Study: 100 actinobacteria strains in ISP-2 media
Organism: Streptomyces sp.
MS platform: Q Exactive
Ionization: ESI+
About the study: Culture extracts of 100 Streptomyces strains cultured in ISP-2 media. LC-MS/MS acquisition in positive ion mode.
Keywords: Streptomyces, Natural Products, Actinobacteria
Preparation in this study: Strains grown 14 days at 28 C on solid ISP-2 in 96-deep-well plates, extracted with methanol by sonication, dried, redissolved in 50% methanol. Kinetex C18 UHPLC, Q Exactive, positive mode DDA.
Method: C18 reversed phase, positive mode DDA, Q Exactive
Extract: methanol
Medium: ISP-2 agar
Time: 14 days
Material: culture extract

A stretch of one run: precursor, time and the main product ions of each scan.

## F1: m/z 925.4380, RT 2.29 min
mz,intensity
227.1030,2
284.1251,2
397.1843,2
415.1952,3
495.1854,3
512.2108,19
795.3306,4
812.3550,7
908.4101,2
925.4390,100

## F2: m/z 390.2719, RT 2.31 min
mz,intensity
100.0395,4
116.0709,5
120.0811,5
168.1022,13
185.1288,100
186.1322,4
206.1504,28
213.1238,5
270.1454,5
390.2719,70

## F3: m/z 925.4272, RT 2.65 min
mz,intensity
225.1239,6
240.0983,12
258.1092,8
288.1196,30
298.1041,12
315.1303,10
354.1660,10
482.2256,17
539.2469,100
540.2493,11

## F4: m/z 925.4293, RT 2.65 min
mz,intensity
225.1238,8
240.0984,14
258.1090,7
288.1197,30
298.1041,12
315.1304,10
354.1672,9
482.2256,19
539.2470,100
540.2500,10

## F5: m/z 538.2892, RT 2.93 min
mz,intensity
114.0916,9
168.1024,6
185.1289,22
213.1238,100
214.1273,5
270.1454,5
308.1611,17
326.1718,4

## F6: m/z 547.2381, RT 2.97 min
mz,intensity
409.2068,6
427.2174,100
428.2206,11
547.2385,29

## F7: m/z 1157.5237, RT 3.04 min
mz,intensity
256.1449,13
283.1407,11
284.1402,26
341.1617,14
396.2251,14
398.1680,29
428.1935,13
511.2522,31
630.2532,18
647.2800,100

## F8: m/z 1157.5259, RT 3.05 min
mz,intensity
256.1448,12
284.1400,27
341.1615,16
396.2251,14
398.1680,28
428.1935,12
511.2518,32
630.2529,17
647.2799,100
648.2822,12

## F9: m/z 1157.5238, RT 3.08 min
mz,intensity
256.1447,13
283.1410,11
284.1398,28
341.1624,12
396.2254,12
398.1680,27
428.1933,11
511.2520,33
630.2531,20
647.2800,100

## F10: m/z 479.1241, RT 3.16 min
mz,intensity
144.0447,100
145.0480,4
179.0488,6
233.0596,13
247.0541,14
304.0756,12
308.0917,4
332.0706,49
333.0739,4
404.0921,9

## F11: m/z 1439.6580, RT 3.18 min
mz,intensity
159.9568,3
159.9625,4
284.1414,3
397.1844,4
440.2277,5
512.2110,19
533.2380,8
928.4536,5
1199.5867,3
1439.6569,100

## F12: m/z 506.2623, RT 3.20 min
mz,intensity
153.1026,6
181.0975,37
206.1503,6
270.1454,7
308.1611,100
309.1646,9
326.1718,17

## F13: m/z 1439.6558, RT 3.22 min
mz,intensity
122.9893,5
159.9621,8
234.9007,5
478.1833,5
512.2100,21
513.1639,5
586.7295,5
794.9210,7
1418.0280,6
1439.6583,100

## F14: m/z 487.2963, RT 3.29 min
mz,intensity
116.0708,12
118.0687,23
229.1552,15
231.1531,57
259.1480,100
260.1516,7
372.2323,19

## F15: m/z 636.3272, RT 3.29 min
mz,intensity
168.1022,24
185.1288,6
186.1128,46
212.1285,6
251.1395,6
270.1452,7
293.1502,17
308.1609,5
311.1608,100
312.1641,8

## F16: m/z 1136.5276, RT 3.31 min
mz,intensity
284.1247,72
369.2141,27
397.2092,73
468.2833,17
496.2778,40
610.3213,14
625.3211,16
825.4372,100
826.4383,22
923.4141,22

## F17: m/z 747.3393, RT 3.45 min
mz,intensity
129.1025,29
147.1132,14
226.1555,38
244.1661,100
245.1692,5
329.1167,5
341.2187,5
357.1121,34
747.3386,54

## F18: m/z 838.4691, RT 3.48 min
mz,intensity
169.1339,50
215.1396,91
272.1610,27
338.1354,24
385.2455,22
409.2092,50
437.2042,100
550.2885,19
581.3673,18
607.3101,14

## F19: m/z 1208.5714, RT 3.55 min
mz,intensity
229.1552,2
302.1511,3
415.1946,2
512.2105,15
775.5333,2
794.3428,3
879.4400,3
907.4293,2
1022.4968,3
1208.5712,100

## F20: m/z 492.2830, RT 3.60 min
mz,intensity
100.0395,10
168.1023,21
185.1289,100
186.1323,4
308.1611,68
309.1647,6
390.1667,10
492.2828,44

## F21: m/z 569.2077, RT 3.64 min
mz,intensity
306.1065,18
320.1226,11
440.1649,100
441.1681,17
449.1653,28
450.1682,5
569.2078,40

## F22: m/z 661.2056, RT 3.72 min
mz,intensity
344.0696,9
428.0913,12
513.1807,44
514.1834,7
541.1838,8
543.1782,11
561.1896,100
562.1925,17
643.1953,7
661.2059,21

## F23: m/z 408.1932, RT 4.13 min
mz,intensity
274.1343,18
275.1378,2
308.1610,2
408.1926,100

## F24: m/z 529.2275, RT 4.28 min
mz,intensity
140.0685,3
229.1549,3
240.0847,7
282.1217,1
312.1324,9
409.2072,4
499.2175,15
500.2216,2
511.2166,1
529.2280,100

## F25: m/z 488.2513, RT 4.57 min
mz,intensity
153.1026,7
181.0975,36
308.1611,100
309.1646,10
390.1666,11

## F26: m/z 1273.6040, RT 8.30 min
mz,intensity
525.1812,29
581.2441,100
582.2473,8
637.3066,29

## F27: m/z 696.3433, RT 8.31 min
mz,intensity
525.1812,30
581.2443,100
582.2477,15
637.3068,28
638.3102,7

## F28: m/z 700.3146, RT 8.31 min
mz,intensity
659.2890,100
660.2922,22
700.3156,15

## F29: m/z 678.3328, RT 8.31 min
mz,intensity
393.0872,5
525.1812,39
526.1846,7
581.2442,100
582.2476,20
637.3068,19
638.3102,5

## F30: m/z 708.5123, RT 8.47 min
mz,intensity
163.0757,6
495.2671,72
496.2700,11
551.3295,100
552.3330,17
566.4866,10
567.4899,5
607.3923,64
608.3959,12
663.4547,15

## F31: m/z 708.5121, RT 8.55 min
mz,intensity
439.2041,6
495.2670,69
496.2701,12
551.3296,100
552.3327,19
607.3925,62
608.3961,12
663.4550,15

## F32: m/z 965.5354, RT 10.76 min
mz,intensity
226.9520,10
286.9908,100
308.9728,12
897.5454,92
898.5482,22
